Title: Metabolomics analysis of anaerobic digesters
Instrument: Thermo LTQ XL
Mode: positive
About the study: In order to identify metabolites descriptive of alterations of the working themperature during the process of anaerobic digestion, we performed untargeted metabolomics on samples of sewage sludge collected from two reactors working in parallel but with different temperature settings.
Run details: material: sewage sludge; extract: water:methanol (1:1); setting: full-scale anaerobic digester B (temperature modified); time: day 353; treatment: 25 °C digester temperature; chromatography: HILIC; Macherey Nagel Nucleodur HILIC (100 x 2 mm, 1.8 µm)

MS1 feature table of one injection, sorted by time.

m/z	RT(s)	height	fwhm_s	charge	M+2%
370.295	935	1.7e4	23	-	-
257.968	936	1.8e4	9	-	-
83.060	936	1.2e4	10	-	-
568.333	936	9.6e3	8	-	-
104.992	937	2.8e4	33	-	-
200.032	937	1.9e4	9	-	-
143.994	937	1.2e4	12	-	-
287.117	938	5.8e4	12	-	-
139.987	939	1.1e4	23	-	-
212.086	939	1.0e4	9	-	-
218.943	939	9.5e3	39	-	-
524.306	941	1.4e4	15	-	-
217.104	941	1.1e4	4	-	-
168.122	941	1.0e4	8	-	-
104.107	942	2.2e4	56	-	-
146.094	942	2.1e4	12	-	-
356.472	942	1.3e4	15	-	-
166.114	942	1.2e4	13	-	-
277.104	942	1.0e4	15	-	-
177.007	942	9.1e3	36	-	-
200.019	942	4.3e4	18	-	-
139.991	942	1.3e4	35	-	-
197.960	942	1.1e4	12	-	-
200.042	943	1.6e4	10	-	-
243.287	943	1.3e4	35	-	-
246.206	944	3.4e4	20	-	-
288.110	944	3.2e4	13	-	-
98.975	944	2.5e4	10	-	-
166.114	945	9.7e3	40	-	-
219.037	946	2.4e4	29	-	-
330.336	946	8.7e3	4	-	-
117.113	947	2.8e4	20	-	-
164.080	947	1.3e4	36	-	-
232.929	947	1.1e4	53	-	-
82.026	947	1.0e4	22	-	-
88.075	948	8.4e4	170	-	-
256.953	948	1.6e4	5	-	-
262.982	948	1.4e4	8	-	-
80.993	949	1.5e4	49	-	-
164.140	949	1.3e4	24	-	-
320.978	949	1.0e4	20	-	-
201.020	949	1.0e4	24	-	-
202.055	949	8.5e3	8	-	-
165.109	950	1.7e5	8	-	-
158.987	950	1.9e4	12	-	-
153.090	950	1.6e4	39	-	-
355.945	950	9.4e3	18	-	-
309.098	950	8.6e3	16	-	-
158.012	950	2.6e5	8	1	-
287.116	950	6.6e4	6	-	-
81.988	950	5.4e4	39	-	-
611.355	950	2.1e4	34	-	-
277.478	950	1.4e4	9	-	-
98.000	950	1.3e4	14	-	-
180.987	950	8.6e3	13	-	-
256.951	951	1.8e4	19	-	-
158.988	951	1.2e4	7	-	-
282.013	952	9.3e3	7	-	-
178.125	953	3.4e4	11	-	-
198.950	953	2.4e4	20	-	-
200.014	953	1.7e4	15	-	-
273.167	953	1.0e4	15	-	-
109.076	953	9.5e3	17	-	-
122.964	953	9.1e3	12	-	-
146.095	954	1.4e4	5	-	-
551.355	954	1.2e4	7	-	-
72.879	954	1.0e4	91	-	-
77.071	955	1.8e4	9	-	-
256.939	955	1.3e4	13	-	-
105.042	955	1.1e4	6	-	-
222.026	955	1.1e4	10	-	-
217.104	955	8.9e3	23	-	-
98.975	956	3.7e4	12	-	-
326.068	956	1.3e4	19	-	-
200.012	956	1.1e4	14	-	-
288.116	956	9.6e3	6	-	-
164.106	957	4.6e4	7	-	-
158.984	957	2.2e4	10	-	-
496.956	957	1.4e4	7	-	-
164.099	957	1.1e4	20	-	-
287.116	958	6.4e4	11	-	-
59.061	958	4.1e4	5	-	-
455.348	958	1.5e4	31	-	-
261.047	958	1.3e4	27	-	-
193.143	958	8.7e3	19	-	-
158.996	959	4.2e5	5	-	-
158.012	959	2.2e5	20	-	-
325.073	959	2.0e4	8	-	-
83.060	959	9.8e3	9	-	-
82.026	959	9.2e3	17	-	-
268.099	959	8.6e3	5	-	-
112.895	960	2.4e4	30	-	-
136.940	961	2.0e5	154	-	-
200.027	961	3.6e4	37	-	-
200.033	961	1.4e4	44	-	-
259.060	961	8.9e3	19	-	-
199.982	961	8.8e3	14	-	-
146.095	962	1.6e4	4	-	-
590.425	962	1.2e4	21	-	-
207.159	962	9.6e3	12	-	-
